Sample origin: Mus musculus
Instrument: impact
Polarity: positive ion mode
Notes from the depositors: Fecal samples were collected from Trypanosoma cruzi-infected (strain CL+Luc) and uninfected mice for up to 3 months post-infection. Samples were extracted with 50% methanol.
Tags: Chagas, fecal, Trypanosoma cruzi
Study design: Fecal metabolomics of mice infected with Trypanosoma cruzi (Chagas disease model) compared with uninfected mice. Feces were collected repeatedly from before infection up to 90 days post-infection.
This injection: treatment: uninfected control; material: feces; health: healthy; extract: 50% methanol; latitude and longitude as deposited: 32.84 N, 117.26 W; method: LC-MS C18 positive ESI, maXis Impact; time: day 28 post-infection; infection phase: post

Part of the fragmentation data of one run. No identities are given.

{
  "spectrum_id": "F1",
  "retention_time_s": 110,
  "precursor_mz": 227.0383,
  "mass_to_charge": [128.055, 145.055, 146.064, 147.067, 148.043, 174.990, 183.049, 192.056, 202.021, 220.032],
  "h": [30, 6, 100, 10, 8, 12, 6, 8, 11, 15]
}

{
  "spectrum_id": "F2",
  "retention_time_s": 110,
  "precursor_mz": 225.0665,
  "mass_to_charge": [107.054, 117.061, 120.086, 128.054, 134.063, 146.065, 147.067, 192.053, 202.020, 220.033],
  "h": [8, 8, 20, 26, 28, 100, 10, 7, 9, 9]
}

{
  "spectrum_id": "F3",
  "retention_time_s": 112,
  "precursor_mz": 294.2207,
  "mass_to_charge": [103.061, 107.055, 120.085, 185.990, 204.001, 205.005, 206.121, 222.011, 223.014, 240.021],
  "h": [5, 6, 25, 10, 62, 10, 17, 100, 8, 36]
}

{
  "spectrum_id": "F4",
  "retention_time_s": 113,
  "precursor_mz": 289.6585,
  "mass_to_charge": [86.102, 98.983, 132.084, 143.123, 159.095, 185.989, 204.000, 222.011, 240.020, 254.037],
  "h": [6, 5, 5, 7, 5, 14, 74, 100, 32, 5]
}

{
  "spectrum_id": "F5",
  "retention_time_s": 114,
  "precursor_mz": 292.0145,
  "mass_to_charge": [84.965, 120.085, 159.094, 185.991, 204.000, 205.003, 206.122, 222.010, 223.013, 240.021],
  "h": [5, 14, 4, 12, 68, 5, 15, 100, 7, 34]
}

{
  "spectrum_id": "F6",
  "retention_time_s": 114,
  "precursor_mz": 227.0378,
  "mass_to_charge": [84.087, 118.069, 128.053, 134.064, 134.946, 146.065, 183.050, 184.973, 192.053, 220.033],
  "h": [9, 7, 20, 13, 8, 100, 9, 7, 7, 16]
}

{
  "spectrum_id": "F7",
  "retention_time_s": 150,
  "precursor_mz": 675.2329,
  "mass_to_charge": [255.026, 286.091, 420.158, 441.662, 442.168, 450.667, 500.671, 522.689, 523.191, 523.691],
  "h": [12, 12, 10, 72, 33, 19, 10, 100, 53, 26]
}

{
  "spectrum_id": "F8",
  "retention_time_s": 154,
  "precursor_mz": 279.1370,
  "mass_to_charge": [70.072, 91.060, 100.081, 116.076, 118.092, 119.053, 123.084, 136.080, 137.084, 149.027],
  "h": [8, 13, 18, 28, 12, 18, 10, 100, 9, 6]
}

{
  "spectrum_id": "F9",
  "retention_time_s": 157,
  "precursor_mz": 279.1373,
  "mass_to_charge": [70.072, 91.060, 116.076, 119.054, 136.080, 137.084],
  "h": [6, 17, 26, 20, 100, 7]
}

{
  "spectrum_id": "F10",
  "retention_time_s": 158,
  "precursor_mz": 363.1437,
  "mass_to_charge": [86.041, 86.101, 150.058, 232.111, 260.107, 261.110, 276.097, 278.117, 304.096, 305.098],
  "h": [16, 6, 5, 5, 38, 5, 6, 47, 100, 12]
}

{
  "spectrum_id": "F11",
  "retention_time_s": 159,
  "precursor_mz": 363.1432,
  "mass_to_charge": [86.041, 110.074, 150.058, 231.081, 232.112, 260.106, 261.110, 278.116, 304.095, 305.100],
  "h": [11, 5, 5, 4, 6, 34, 4, 36, 100, 13]
}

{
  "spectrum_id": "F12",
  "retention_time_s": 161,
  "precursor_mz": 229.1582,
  "mass_to_charge": [69.076, 70.072, 84.087, 86.102, 110.076, 116.076, 117.079],
  "h": [6, 37, 5, 73, 4, 100, 6]
}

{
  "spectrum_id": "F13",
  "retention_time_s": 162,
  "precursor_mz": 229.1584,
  "mass_to_charge": [69.077, 70.072, 84.087, 86.102, 116.076, 117.079],
  "h": [4, 36, 4, 75, 100, 6]
}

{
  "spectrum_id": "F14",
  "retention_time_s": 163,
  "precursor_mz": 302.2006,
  "mass_to_charge": [81.076, 84.086, 86.103, 100.081, 102.096, 123.121, 126.097, 128.112, 145.102, 302.202],
  "h": [23, 32, 31, 60, 100, 40, 25, 18, 25, 26]
}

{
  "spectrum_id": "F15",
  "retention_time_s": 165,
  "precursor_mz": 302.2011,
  "mass_to_charge": [74.067, 84.087, 86.102, 100.081, 102.098, 123.122, 132.107, 145.102, 146.087, 258.116],
  "h": [22, 25, 36, 100, 22, 15, 37, 50, 36, 17]
}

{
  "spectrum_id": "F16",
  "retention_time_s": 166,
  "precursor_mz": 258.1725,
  "mass_to_charge": [72.088, 84.050, 86.102, 110.077, 138.095, 158.096, 170.064, 175.123, 182.133, 183.117],
  "h": [32, 52, 70, 23, 60, 27, 29, 58, 31, 100]
}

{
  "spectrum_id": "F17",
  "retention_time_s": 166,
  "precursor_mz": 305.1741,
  "mass_to_charge": [86.102, 100.081, 132.108, 137.112, 145.102, 146.086, 221.168, 262.195, 264.210, 266.190],
  "h": [11, 74, 17, 100, 15, 32, 49, 17, 64, 40]
}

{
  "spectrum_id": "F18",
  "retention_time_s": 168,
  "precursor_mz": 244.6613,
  "mass_to_charge": [84.087, 86.102, 130.090, 151.049, 156.085, 182.068, 202.078, 215.084, 217.098, 230.109],
  "h": [37, 23, 24, 24, 34, 100, 59, 68, 65, 85]
}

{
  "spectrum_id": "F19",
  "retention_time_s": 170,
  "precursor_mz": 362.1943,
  "mass_to_charge": [84.050, 84.087, 86.101, 110.076, 132.107, 140.075, 158.086, 197.134, 203.107, 243.137],
  "h": [24, 24, 39, 23, 30, 56, 29, 30, 100, 33]
}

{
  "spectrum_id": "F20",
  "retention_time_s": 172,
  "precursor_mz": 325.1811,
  "mass_to_charge": [84.087, 110.076, 120.085, 123.097, 137.064, 144.084, 155.122, 201.128, 282.185, 307.178],
  "h": [39, 18, 21, 100, 61, 20, 41, 30, 20, 17]
}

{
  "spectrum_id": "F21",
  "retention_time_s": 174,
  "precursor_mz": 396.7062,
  "mass_to_charge": [84.050, 86.102, 110.076, 128.075, 132.106, 136.081, 195.081, 221.097, 257.116, 289.141],
  "h": [42, 62, 40, 31, 31, 100, 45, 68, 39, 44]
}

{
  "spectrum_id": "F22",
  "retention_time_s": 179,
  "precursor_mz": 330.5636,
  "mass_to_charge": [162.059, 163.062, 202.022, 210.048, 220.032, 238.042, 246.011, 256.052, 264.021, 282.032],
  "h": [100, 10, 8, 7, 10, 13, 8, 12, 19, 38]
}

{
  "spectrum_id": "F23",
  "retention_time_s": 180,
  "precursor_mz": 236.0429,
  "mass_to_charge": [86.101, 116.054, 133.057, 134.065, 144.049, 161.051, 162.059, 192.037, 210.048, 220.030],
  "h": [12, 15, 14, 16, 19, 12, 100, 12, 13, 15]
}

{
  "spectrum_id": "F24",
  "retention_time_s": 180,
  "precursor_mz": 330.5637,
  "mass_to_charge": [162.059, 163.062, 202.022, 220.032, 238.042, 246.011, 254.036, 256.053, 264.021, 282.031],
  "h": [100, 10, 8, 10, 13, 10, 8, 13, 21, 38]
}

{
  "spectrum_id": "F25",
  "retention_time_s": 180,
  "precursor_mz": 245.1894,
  "mass_to_charge": [86.102, 134.065, 144.049, 162.059, 192.036, 202.021, 210.047, 220.032, 228.058, 238.042],
  "h": [36, 10, 16, 100, 13, 13, 20, 16, 11, 23]
}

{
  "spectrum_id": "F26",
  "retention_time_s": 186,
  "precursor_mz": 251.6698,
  "mass_to_charge": [84.087, 86.103, 110.076, 120.085, 130.069, 151.128, 162.058, 175.123, 249.163, 250.166],
  "h": [9, 28, 16, 16, 8, 13, 8, 14, 100, 34]
}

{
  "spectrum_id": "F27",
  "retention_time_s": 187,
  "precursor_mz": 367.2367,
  "mass_to_charge": [84.086, 130.091, 179.122, 262.195, 304.205, 330.122, 348.133, 350.211, 351.213, 367.236],
  "h": [14, 14, 77, 27, 13, 30, 25, 100, 16, 39]
}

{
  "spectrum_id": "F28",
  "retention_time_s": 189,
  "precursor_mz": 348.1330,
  "mass_to_charge": [105.062, 120.085, 129.106, 132.049, 133.055, 244.112, 248.143, 330.122, 331.126, 348.132],
  "h": [8, 9, 10, 52, 10, 43, 10, 100, 14, 92]
}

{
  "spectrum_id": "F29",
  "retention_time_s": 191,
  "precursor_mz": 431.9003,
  "mass_to_charge": [86.103, 134.064, 177.106, 180.068, 201.127, 221.094, 257.118, 267.101, 289.142, 342.169],
  "h": [68, 50, 36, 43, 38, 62, 52, 40, 100, 50]
}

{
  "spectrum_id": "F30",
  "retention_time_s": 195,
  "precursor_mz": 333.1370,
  "mass_to_charge": [72.088, 123.049, 128.111, 146.065, 149.064, 161.064, 173.132, 233.153, 261.135, 266.037],
  "h": [41, 100, 37, 41, 31, 34, 58, 57, 33, 32]
}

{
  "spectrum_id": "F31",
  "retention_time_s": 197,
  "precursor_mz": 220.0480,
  "mass_to_charge": [107.054, 117.063, 118.071, 128.053, 132.049, 146.064, 162.059, 184.011, 186.026, 202.022],
  "h": [14, 10, 10, 39, 9, 100, 13, 14, 9, 30]
}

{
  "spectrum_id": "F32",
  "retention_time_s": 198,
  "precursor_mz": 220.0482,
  "mass_to_charge": [107.054, 117.063, 128.053, 143.078, 145.059, 146.065, 160.080, 184.011, 202.022, 204.036],
  "h": [13, 13, 38, 15, 12, 100, 31, 22, 32, 12]
}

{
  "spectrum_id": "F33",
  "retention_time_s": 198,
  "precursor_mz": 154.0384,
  "mass_to_charge": [102.051, 104.055, 105.049, 128.054, 129.062, 130.069, 132.050, 133.054, 144.047, 146.065],
  "h": [9, 7, 8, 58, 100, 34, 23, 7, 14, 47]
}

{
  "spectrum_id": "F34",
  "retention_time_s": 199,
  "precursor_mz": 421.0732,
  "mass_to_charge": [86.103, 110.076, 120.086, 136.080, 146.065, 222.049, 230.015, 240.057, 248.027, 266.037],
  "h": [14, 13, 23, 21, 24, 12, 22, 17, 58, 100]
}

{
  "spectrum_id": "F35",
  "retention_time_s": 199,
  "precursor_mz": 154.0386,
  "mass_to_charge": [91.060, 102.052, 104.054, 117.061, 128.054, 129.062, 130.069, 132.049, 144.047, 146.064],
  "h": [10, 15, 14, 8, 59, 100, 21, 37, 9, 19]
}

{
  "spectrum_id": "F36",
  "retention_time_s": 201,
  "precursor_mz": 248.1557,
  "mass_to_charge": [84.086, 91.060, 107.054, 112.117, 113.075, 131.054, 155.123, 210.072, 225.094, 226.098],
  "h": [12, 11, 12, 19, 12, 11, 48, 17, 100, 12]
}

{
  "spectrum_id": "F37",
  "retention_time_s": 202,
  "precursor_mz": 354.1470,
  "mass_to_charge": [130.070, 134.064, 136.080, 150.059, 152.075, 163.091, 225.089, 249.105, 275.121, 281.132],
  "h": [89, 29, 26, 100, 98, 51, 42, 39, 32, 43]
}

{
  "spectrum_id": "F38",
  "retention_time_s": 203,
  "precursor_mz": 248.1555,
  "mass_to_charge": [84.087, 107.054, 112.117, 113.076, 120.062, 131.054, 155.122, 210.071, 225.095, 226.098],
  "h": [14, 12, 24, 14, 11, 11, 63, 15, 100, 12]
}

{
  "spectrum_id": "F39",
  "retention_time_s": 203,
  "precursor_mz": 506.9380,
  "mass_to_charge": [134.066, 136.081, 177.107, 195.080, 221.095, 245.153, 267.102, 289.142, 342.168, 374.196],
  "h": [27, 29, 42, 50, 41, 25, 36, 100, 37, 48]
}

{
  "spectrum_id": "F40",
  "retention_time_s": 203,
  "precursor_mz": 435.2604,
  "mass_to_charge": [86.102, 110.077, 120.086, 129.108, 173.133, 185.169, 199.111, 204.138, 227.108, 318.181],
  "h": [100, 38, 42, 67, 44, 80, 81, 51, 79, 47]
}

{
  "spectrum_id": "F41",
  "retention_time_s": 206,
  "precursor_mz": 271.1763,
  "mass_to_charge": [84.086, 107.054, 112.117, 135.049, 150.072, 155.122, 163.080, 165.095, 191.074, 206.122],
  "h": [12, 100, 37, 16, 51, 45, 18, 22, 40, 12]
}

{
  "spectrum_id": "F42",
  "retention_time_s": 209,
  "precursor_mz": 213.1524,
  "mass_to_charge": [79.060, 81.076, 83.056, 91.060, 93.076, 105.050, 107.091, 133.106, 135.121, 136.124],
  "h": [18, 5, 6, 11, 34, 6, 18, 12, 100, 8]
}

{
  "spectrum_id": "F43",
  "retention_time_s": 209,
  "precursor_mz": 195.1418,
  "mass_to_charge": [79.061, 91.059, 93.075, 105.050, 105.074, 107.056, 107.090, 133.106, 135.050, 135.122],
  "h": [16, 15, 35, 9, 12, 12, 23, 14, 12, 100]
}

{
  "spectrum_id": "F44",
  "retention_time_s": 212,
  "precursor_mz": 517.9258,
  "mass_to_charge": [130.070, 159.096, 177.106, 195.081, 221.097, 257.115, 289.142, 342.168, 374.193, 392.206],
  "h": [36, 100, 28, 33, 39, 29, 84, 49, 44, 34]
}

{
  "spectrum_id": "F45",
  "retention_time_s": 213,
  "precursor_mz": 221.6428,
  "mass_to_charge": [105.049, 107.054, 108.057, 116.055, 134.065, 144.049, 148.044, 162.059, 163.063, 206.123],
  "h": [4, 73, 5, 8, 14, 18, 6, 100, 9, 14]
}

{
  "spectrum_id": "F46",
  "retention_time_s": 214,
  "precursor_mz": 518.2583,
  "mass_to_charge": [86.103, 130.070, 136.080, 159.096, 221.096, 257.117, 289.142, 317.137, 342.169, 374.196],
  "h": [29, 31, 31, 100, 37, 30, 69, 31, 44, 40]
}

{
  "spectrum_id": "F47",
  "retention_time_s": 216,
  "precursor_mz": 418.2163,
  "mass_to_charge": [86.103, 130.070, 132.086, 142.071, 159.096, 160.099, 170.064, 177.106, 221.096, 289.144],
  "h": [13, 30, 35, 10, 100, 13, 42, 13, 15, 17]
}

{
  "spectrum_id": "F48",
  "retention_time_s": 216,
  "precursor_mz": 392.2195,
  "mass_to_charge": [86.102, 98.102, 120.087, 136.082, 155.122, 166.091, 171.153, 199.148, 319.176, 320.179],
  "h": [23, 66, 27, 10, 16, 14, 31, 100, 91, 17]
}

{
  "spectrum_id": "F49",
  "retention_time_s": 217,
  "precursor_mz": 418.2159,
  "mass_to_charge": [86.103, 130.069, 132.086, 159.096, 160.101, 170.063, 177.106, 195.082, 221.097, 289.143],
  "h": [22, 33, 51, 100, 18, 48, 13, 12, 13, 15]
}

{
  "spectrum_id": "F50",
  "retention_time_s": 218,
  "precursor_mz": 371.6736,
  "mass_to_charge": [70.071, 86.102, 110.076, 120.086, 121.048, 153.069, 171.028, 217.138, 218.140, 245.131],
  "h": [25, 39, 100, 52, 17, 47, 15, 80, 23, 39]
}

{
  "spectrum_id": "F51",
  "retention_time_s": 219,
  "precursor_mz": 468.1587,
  "mass_to_charge": [137.065, 147.048, 177.058, 206.121, 236.132, 250.147, 307.205, 324.229, 455.255, 468.159],
  "h": [5, 3, 3, 34, 16, 6, 4, 4, 15, 100]
}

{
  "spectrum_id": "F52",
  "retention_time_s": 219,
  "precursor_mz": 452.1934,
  "mass_to_charge": [126.096, 157.993, 188.038, 215.128, 239.178, 240.181, 260.059, 273.171, 299.186, 452.194],
  "h": [23, 11, 11, 14, 75, 11, 14, 17, 59, 100]
}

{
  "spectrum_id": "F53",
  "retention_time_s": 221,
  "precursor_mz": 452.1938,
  "mass_to_charge": [86.101, 100.081, 120.086, 126.096, 146.086, 239.179, 240.183, 259.168, 299.185, 452.195],
  "h": [18, 17, 17, 28, 60, 100, 18, 17, 42, 61]
}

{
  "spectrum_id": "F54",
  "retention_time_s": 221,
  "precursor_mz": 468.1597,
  "mass_to_charge": [86.102, 120.086, 137.064, 159.096, 177.059, 206.121, 236.133, 294.222, 455.257, 468.160],
  "h": [13, 19, 10, 12, 19, 59, 33, 10, 22, 100]
}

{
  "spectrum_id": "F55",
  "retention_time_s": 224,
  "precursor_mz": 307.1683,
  "mass_to_charge": [123.074, 124.080, 136.081, 137.083, 138.096, 139.099, 152.075, 164.075, 165.078, 182.085],
  "h": [3, 6, 66, 6, 50, 4, 10, 100, 9, 3]
}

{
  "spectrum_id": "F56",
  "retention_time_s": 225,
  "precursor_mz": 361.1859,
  "mass_to_charge": [120.086, 289.165, 290.169, 361.186],
  "h": [4, 100, 10, 79]
}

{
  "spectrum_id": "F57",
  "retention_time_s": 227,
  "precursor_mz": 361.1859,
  "mass_to_charge": [86.102, 91.062, 110.074, 120.084, 136.081, 137.061, 147.120, 289.166, 290.170, 361.185],
  "h": [17, 5, 5, 10, 5, 5, 6, 100, 10, 87]
}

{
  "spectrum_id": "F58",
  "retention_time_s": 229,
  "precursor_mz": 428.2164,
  "mass_to_charge": [86.102, 110.077, 120.086, 123.123, 159.070, 216.126, 255.117, 273.125, 274.126, 298.220],
  "h": [19, 18, 34, 10, 21, 55, 17, 100, 14, 11]
}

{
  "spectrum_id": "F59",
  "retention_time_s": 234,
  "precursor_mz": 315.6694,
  "mass_to_charge": [70.072, 116.076, 120.086, 140.075, 166.103, 210.090, 225.138, 227.118, 228.126, 229.134],
  "h": [40, 100, 81, 29, 21, 26, 25, 58, 17, 23]
}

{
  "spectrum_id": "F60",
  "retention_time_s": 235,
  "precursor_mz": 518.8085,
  "mass_to_charge": [86.103, 116.075, 118.091, 120.085, 140.075, 147.119, 211.148, 231.174, 263.142, 329.132],
  "h": [44, 26, 35, 100, 42, 37, 33, 37, 31, 28]
}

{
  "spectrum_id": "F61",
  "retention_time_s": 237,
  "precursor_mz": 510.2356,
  "mass_to_charge": [157.992, 215.130, 260.059, 273.170, 331.210, 357.227, 358.231, 376.143, 434.184, 510.236],
  "h": [9, 14, 18, 22, 17, 36, 9, 12, 10, 100]
}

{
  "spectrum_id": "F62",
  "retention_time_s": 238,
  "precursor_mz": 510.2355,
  "mass_to_charge": [188.039, 215.130, 260.060, 273.171, 331.213, 357.228, 358.232, 376.143, 434.184, 510.236],
  "h": [12, 11, 17, 21, 13, 42, 10, 12, 13, 100]
}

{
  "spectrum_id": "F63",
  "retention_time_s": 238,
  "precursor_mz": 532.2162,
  "mass_to_charge": [86.102, 110.076, 116.075, 120.085, 130.091, 132.069, 245.153, 263.142, 530.198, 532.217],
  "h": [4, 4, 6, 7, 3, 5, 11, 6, 4, 100]
}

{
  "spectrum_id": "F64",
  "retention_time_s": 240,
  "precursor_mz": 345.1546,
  "mass_to_charge": [119.091, 120.083, 130.071, 273.134, 274.138, 281.098, 287.149, 309.094, 327.097, 345.156],
  "h": [7, 7, 7, 89, 9, 7, 10, 10, 10, 100]
}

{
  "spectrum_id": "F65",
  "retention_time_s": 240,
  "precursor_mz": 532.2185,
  "mass_to_charge": [86.102, 110.077, 116.076, 120.087, 156.080, 245.153, 263.143, 404.293, 450.298, 532.217],
  "h": [12, 17, 14, 14, 18, 21, 16, 12, 41, 100]
}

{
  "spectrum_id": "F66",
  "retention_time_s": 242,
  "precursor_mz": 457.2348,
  "mass_to_charge": [107.054, 126.096, 143.123, 144.107, 206.121, 207.124, 229.158, 291.173, 292.158, 309.183],
  "h": [21, 30, 13, 29, 100, 15, 23, 18, 24, 48]
}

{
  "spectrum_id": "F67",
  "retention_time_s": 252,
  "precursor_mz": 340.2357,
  "mass_to_charge": [59.057, 103.080, 130.070, 131.075, 132.080, 164.073, 175.139, 217.073, 271.153, 273.170],
  "h": [9, 30, 14, 100, 8, 6, 9, 18, 12, 24]
}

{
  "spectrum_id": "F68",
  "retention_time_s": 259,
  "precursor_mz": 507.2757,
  "mass_to_charge": [120.086, 126.027, 144.106, 203.148, 221.158, 382.262, 383.265, 435.257, 436.261, 507.278],
  "h": [9, 13, 7, 9, 12, 35, 10, 39, 10, 100]
}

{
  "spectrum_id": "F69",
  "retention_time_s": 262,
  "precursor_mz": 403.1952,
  "mass_to_charge": [120.085, 137.101, 273.138, 273.168, 331.176, 332.178, 345.191, 357.160, 403.196],
  "h": [4, 4, 3, 6, 98, 19, 8, 5, 100]
}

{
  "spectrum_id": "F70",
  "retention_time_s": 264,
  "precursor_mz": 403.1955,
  "mass_to_charge": [107.091, 131.090, 273.135, 273.171, 331.176, 332.178, 345.191, 403.196],
  "h": [3, 5, 6, 8, 100, 13, 10, 75]
}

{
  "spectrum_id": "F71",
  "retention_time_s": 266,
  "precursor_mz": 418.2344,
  "mass_to_charge": [116.076, 120.085, 126.094, 225.162, 240.161, 294.140, 295.147, 296.150, 319.227, 335.225],
  "h": [10, 23, 9, 11, 10, 19, 100, 16, 26, 9]
}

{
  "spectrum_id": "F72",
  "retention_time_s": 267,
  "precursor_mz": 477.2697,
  "mass_to_charge": [120.085, 225.163, 333.176, 351.188, 352.188, 369.197, 405.248, 406.251, 433.161, 477.268],
  "h": [3, 3, 3, 7, 2, 6, 74, 15, 3, 100]
}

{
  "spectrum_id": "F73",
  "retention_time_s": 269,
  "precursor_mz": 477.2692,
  "mass_to_charge": [120.086, 351.188, 369.201, 405.248, 406.252, 477.269],
  "h": [3, 6, 4, 85, 15, 100]
}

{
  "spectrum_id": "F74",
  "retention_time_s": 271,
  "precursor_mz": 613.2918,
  "mass_to_charge": [210.080, 337.256, 343.168, 365.149, 366.154, 462.268, 463.273, 490.233, 536.237, 591.317],
  "h": [23, 30, 42, 100, 27, 88, 36, 25, 50, 23]
}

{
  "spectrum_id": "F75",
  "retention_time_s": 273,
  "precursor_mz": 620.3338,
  "mass_to_charge": [206.121, 277.195, 373.179, 454.271, 466.236, 467.242, 468.249, 472.283, 520.271, 591.320],
  "h": [61, 42, 45, 43, 100, 56, 30, 41, 24, 41]
}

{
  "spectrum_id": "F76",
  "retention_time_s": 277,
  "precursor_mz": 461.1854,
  "mass_to_charge": [120.085, 136.065, 137.063, 304.193, 323.099, 364.144, 373.149, 393.158, 459.281, 461.185],
  "h": [12, 9, 20, 17, 9, 10, 19, 12, 11, 100]
}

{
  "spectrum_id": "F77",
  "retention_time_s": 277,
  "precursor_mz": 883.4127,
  "mass_to_charge": [315.137, 323.094, 422.162, 439.188, 440.191, 493.200, 589.254, 615.234, 617.250, 618.254],
  "h": [16, 67, 14, 49, 17, 11, 17, 11, 100, 39]
}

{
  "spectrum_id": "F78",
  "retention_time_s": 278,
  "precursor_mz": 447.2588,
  "mass_to_charge": [110.077, 124.081, 140.112, 223.137, 253.196, 351.185, 375.237, 376.242, 445.258, 447.258],
  "h": [7, 14, 15, 5, 9, 5, 100, 23, 4, 94]
}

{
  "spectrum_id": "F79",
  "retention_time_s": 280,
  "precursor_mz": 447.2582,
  "mass_to_charge": [110.076, 124.080, 140.112, 156.081, 253.195, 351.184, 375.238, 376.241, 445.262, 447.259],
  "h": [5, 10, 10, 4, 4, 4, 100, 19, 3, 99]
}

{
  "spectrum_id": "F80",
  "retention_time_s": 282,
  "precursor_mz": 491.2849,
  "mass_to_charge": [149.101, 209.135, 233.169, 333.224, 351.188, 369.199, 419.264, 420.267, 489.319, 491.284],
  "h": [6, 8, 5, 6, 10, 14, 71, 17, 7, 100]
}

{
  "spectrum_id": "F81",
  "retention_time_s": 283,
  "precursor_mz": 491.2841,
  "mass_to_charge": [149.101, 209.137, 233.167, 351.189, 369.196, 419.263, 420.266, 421.269, 489.325, 491.284],
  "h": [3, 4, 2, 5, 5, 75, 17, 4, 2, 100]
}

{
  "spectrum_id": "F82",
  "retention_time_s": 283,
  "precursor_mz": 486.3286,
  "mass_to_charge": [103.079, 131.076, 271.149, 299.143, 331.168, 332.169, 359.162, 360.166, 369.198, 419.264],
  "h": [6, 23, 7, 7, 29, 7, 100, 30, 7, 30]
}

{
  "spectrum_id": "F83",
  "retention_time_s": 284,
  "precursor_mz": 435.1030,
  "mass_to_charge": [119.090, 124.044, 147.121, 164.075, 228.052, 229.059, 230.059, 231.056, 417.097, 435.102],
  "h": [5, 8, 5, 14, 92, 100, 13, 6, 5, 16]
}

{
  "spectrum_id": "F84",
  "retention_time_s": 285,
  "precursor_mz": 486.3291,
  "mass_to_charge": [131.074, 180.106, 271.148, 299.143, 331.167, 332.169, 359.162, 360.165, 361.169, 419.266],
  "h": [27, 7, 12, 8, 31, 10, 100, 32, 7, 19]
}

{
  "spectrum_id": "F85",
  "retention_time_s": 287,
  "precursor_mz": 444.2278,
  "mass_to_charge": [135.122, 137.064, 138.068, 151.118, 243.213, 250.147, 267.174, 323.095, 351.089, 375.240],
  "h": [11, 100, 11, 11, 27, 28, 20, 10, 20, 23]
}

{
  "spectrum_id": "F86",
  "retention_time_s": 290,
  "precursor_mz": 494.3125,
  "mass_to_charge": [136.081, 245.156, 258.188, 287.167, 312.198, 313.187, 330.208, 376.215, 419.262, 491.284],
  "h": [23, 38, 26, 44, 100, 33, 75, 26, 24, 25]
}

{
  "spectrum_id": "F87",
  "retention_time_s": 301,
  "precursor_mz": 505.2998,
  "mass_to_charge": [145.107, 355.263, 356.268, 373.273, 433.279, 434.280, 435.288, 447.292, 503.301, 505.300],
  "h": [2, 5, 2, 2, 54, 13, 3, 2, 3, 100]
}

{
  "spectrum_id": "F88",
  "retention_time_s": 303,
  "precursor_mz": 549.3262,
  "mass_to_charge": [381.316, 399.328, 417.338, 430.309, 455.317, 477.304, 478.309, 546.317, 547.360, 549.328],
  "h": [7, 5, 3, 3, 3, 32, 9, 3, 20, 100]
}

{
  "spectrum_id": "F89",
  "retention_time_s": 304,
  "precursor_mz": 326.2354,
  "mass_to_charge": [86.102, 93.075, 107.091, 132.107, 133.106, 135.122, 149.137, 159.120, 177.132, 324.237],
  "h": [100, 43, 45, 67, 78, 51, 36, 40, 41, 37]
}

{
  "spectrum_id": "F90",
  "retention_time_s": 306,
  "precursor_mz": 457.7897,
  "mass_to_charge": [131.076, 147.122, 149.101, 159.120, 355.266, 387.241, 389.253, 390.257, 447.244, 455.232],
  "h": [23, 6, 25, 7, 14, 6, 100, 9, 6, 5]
}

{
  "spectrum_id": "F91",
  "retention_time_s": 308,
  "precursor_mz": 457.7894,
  "mass_to_charge": [131.076, 149.101, 159.120, 189.130, 355.264, 389.253, 390.258, 431.267, 447.245, 455.262],
  "h": [12, 38, 7, 11, 12, 100, 10, 7, 9, 14]
}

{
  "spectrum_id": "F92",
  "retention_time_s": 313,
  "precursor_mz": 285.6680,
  "mass_to_charge": [105.076, 159.122, 187.110, 196.100, 197.111, 200.119, 206.118, 215.124, 224.129, 233.134],
  "h": [14, 18, 13, 13, 19, 16, 48, 76, 100, 29]
}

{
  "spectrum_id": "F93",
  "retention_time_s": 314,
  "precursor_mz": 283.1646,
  "mass_to_charge": [95.090, 105.075, 159.120, 197.111, 200.117, 206.118, 215.124, 224.128, 233.133, 269.110],
  "h": [14, 17, 15, 14, 18, 48, 82, 100, 34, 16]
}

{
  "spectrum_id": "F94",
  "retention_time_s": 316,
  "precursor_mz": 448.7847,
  "mass_to_charge": [124.080, 140.111, 159.121, 253.194, 355.266, 411.223, 429.233, 430.241, 446.264, 447.244],
  "h": [40, 28, 14, 13, 32, 10, 39, 13, 20, 100]
}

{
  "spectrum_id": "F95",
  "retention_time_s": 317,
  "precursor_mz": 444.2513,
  "mass_to_charge": [122.065, 124.081, 138.096, 139.098, 140.111, 207.153, 251.178, 252.182, 279.173, 444.251],
  "h": [20, 14, 100, 10, 19, 16, 47, 8, 9, 16]
}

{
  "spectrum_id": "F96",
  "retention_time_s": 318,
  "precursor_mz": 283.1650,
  "mass_to_charge": [95.090, 119.090, 145.106, 159.122, 196.098, 206.118, 215.124, 224.128, 233.135, 269.111],
  "h": [16, 15, 15, 17, 24, 40, 73, 100, 26, 14]
}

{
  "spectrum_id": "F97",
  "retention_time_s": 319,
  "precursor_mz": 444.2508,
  "mass_to_charge": [122.065, 124.081, 138.096, 139.099, 140.113, 149.100, 207.153, 251.180, 279.175, 444.252],
  "h": [21, 14, 100, 9, 15, 9, 21, 44, 10, 30]
}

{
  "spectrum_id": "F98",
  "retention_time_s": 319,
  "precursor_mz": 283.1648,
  "mass_to_charge": [93.076, 161.133, 187.109, 196.096, 197.113, 200.116, 206.118, 215.124, 224.130, 233.132],
  "h": [15, 14, 13, 15, 17, 19, 38, 76, 100, 28]
}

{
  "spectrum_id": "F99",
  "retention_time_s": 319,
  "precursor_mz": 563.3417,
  "mass_to_charge": [440.340, 451.286, 467.253, 485.259, 491.321, 492.324, 519.259, 561.274, 561.336, 563.342],
  "h": [3, 3, 2, 4, 27, 9, 2, 2, 7, 100]
}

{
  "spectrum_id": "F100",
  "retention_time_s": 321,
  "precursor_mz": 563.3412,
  "mass_to_charge": [142.945, 148.006, 411.288, 491.266, 491.320, 492.325, 505.329, 519.258, 561.335, 563.340],
  "h": [2, 2, 2, 3, 24, 7, 3, 2, 9, 100]
}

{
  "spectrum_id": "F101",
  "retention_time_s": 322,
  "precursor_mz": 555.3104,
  "mass_to_charge": [85.035, 119.090, 130.054, 131.076, 133.105, 189.167, 333.208, 552.391, 553.297, 555.310],
  "h": [8, 9, 18, 12, 8, 16, 13, 7, 6, 100]
}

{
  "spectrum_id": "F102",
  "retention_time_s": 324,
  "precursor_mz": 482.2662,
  "mass_to_charge": [158.101, 176.111, 188.148, 289.194, 290.199, 317.181, 335.192, 336.194, 353.203, 354.207],
  "h": [16, 48, 15, 41, 10, 31, 100, 18, 68, 11]
}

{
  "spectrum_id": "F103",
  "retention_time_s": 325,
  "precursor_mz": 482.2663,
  "mass_to_charge": [158.102, 176.111, 188.148, 241.159, 289.194, 317.182, 335.192, 336.193, 353.203, 354.208],
  "h": [9, 19, 7, 11, 18, 28, 100, 19, 65, 11]
}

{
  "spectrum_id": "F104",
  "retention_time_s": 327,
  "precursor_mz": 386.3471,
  "mass_to_charge": [72.088, 95.091, 121.107, 135.122, 145.104, 350.308, 351.309, 353.251, 367.334, 368.337],
  "h": [7, 7, 7, 6, 7, 100, 23, 7, 45, 16]
}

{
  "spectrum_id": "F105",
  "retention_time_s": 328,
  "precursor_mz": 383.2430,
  "mass_to_charge": [151.081, 163.080, 275.204, 292.230, 346.277, 350.309, 363.303, 367.335, 381.260, 383.242],
  "h": [14, 14, 9, 10, 25, 46, 24, 18, 7, 100]
}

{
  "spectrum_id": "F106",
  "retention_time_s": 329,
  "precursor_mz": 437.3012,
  "mass_to_charge": [125.099, 149.100, 204.179, 267.211, 268.212, 276.200, 335.192, 339.232, 353.202, 437.304],
  "h": [21, 18, 80, 100, 17, 83, 69, 52, 37, 33]
}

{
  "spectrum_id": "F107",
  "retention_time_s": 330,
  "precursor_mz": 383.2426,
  "mass_to_charge": [151.079, 163.079, 275.203, 292.227, 346.277, 350.307, 363.303, 367.335, 381.266, 383.243],
  "h": [14, 13, 8, 7, 20, 24, 18, 12, 7, 100]
}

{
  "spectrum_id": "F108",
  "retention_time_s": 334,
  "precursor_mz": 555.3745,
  "mass_to_charge": [103.082, 117.095, 131.075, 132.078, 166.091, 277.093, 455.313, 456.318, 523.357, 553.250],
  "h": [23, 11, 100, 7, 16, 10, 60, 16, 7, 6]
}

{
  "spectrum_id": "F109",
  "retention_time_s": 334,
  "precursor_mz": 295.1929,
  "mass_to_charge": [123.049, 124.052, 137.064, 153.073, 154.079, 163.079, 174.096, 203.115, 224.130, 232.138],
  "h": [100, 12, 7, 6, 7, 9, 13, 9, 5, 7]
}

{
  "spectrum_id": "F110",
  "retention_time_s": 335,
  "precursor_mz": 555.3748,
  "mass_to_charge": [103.080, 117.096, 131.075, 132.079, 166.091, 213.166, 277.093, 455.314, 456.317, 553.285],
  "h": [23, 10, 100, 12, 5, 7, 13, 64, 18, 7]
}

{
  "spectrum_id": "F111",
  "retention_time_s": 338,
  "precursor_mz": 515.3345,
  "mass_to_charge": [195.103, 413.240, 431.249, 447.244, 449.260, 450.265, 465.253, 467.269, 513.325, 515.335],
  "h": [4, 10, 22, 4, 37, 10, 8, 20, 14, 100]
}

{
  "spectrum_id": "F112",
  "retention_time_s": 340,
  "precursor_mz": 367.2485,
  "mass_to_charge": [81.076, 85.033, 95.091, 143.094, 147.122, 334.313, 348.293, 365.229, 365.269, 367.248],
  "h": [8, 11, 7, 7, 7, 12, 11, 14, 11, 100]
}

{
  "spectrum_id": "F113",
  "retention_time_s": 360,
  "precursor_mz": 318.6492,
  "mass_to_charge": [81.076, 105.074, 107.091, 135.121, 145.105, 204.001, 222.010, 240.022, 264.021, 282.033],
  "h": [19, 24, 27, 19, 26, 73, 100, 27, 37, 72]
}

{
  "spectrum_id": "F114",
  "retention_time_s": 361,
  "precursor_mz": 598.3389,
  "mass_to_charge": [146.065, 147.069, 162.060, 190.054, 191.056, 208.064, 209.068, 337.258, 355.266, 356.269],
  "h": [100, 10, 61, 63, 7, 66, 7, 7, 78, 24]
}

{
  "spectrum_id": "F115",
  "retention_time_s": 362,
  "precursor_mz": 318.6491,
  "mass_to_charge": [146.063, 147.122, 159.121, 204.002, 222.011, 240.021, 246.009, 256.053, 264.021, 282.033],
  "h": [15, 17, 16, 66, 100, 32, 16, 17, 35, 35]
}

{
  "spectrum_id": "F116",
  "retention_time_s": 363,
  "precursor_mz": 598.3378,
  "mass_to_charge": [146.065, 147.068, 162.060, 190.054, 191.057, 208.064, 209.068, 245.158, 355.265, 356.270],
  "h": [100, 11, 27, 43, 5, 36, 4, 4, 63, 17]
}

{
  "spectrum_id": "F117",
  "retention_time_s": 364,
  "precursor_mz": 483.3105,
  "mass_to_charge": [149.100, 189.130, 209.119, 333.244, 460.207, 465.298, 467.206, 478.217, 481.298, 483.311],
  "h": [14, 8, 5, 11, 8, 3, 4, 7, 5, 100]
}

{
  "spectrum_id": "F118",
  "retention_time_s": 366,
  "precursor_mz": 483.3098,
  "mass_to_charge": [149.100, 149.138, 159.121, 189.131, 460.203, 467.207, 478.218, 480.312, 481.293, 483.310],
  "h": [26, 6, 9, 10, 9, 7, 12, 7, 14, 100]
}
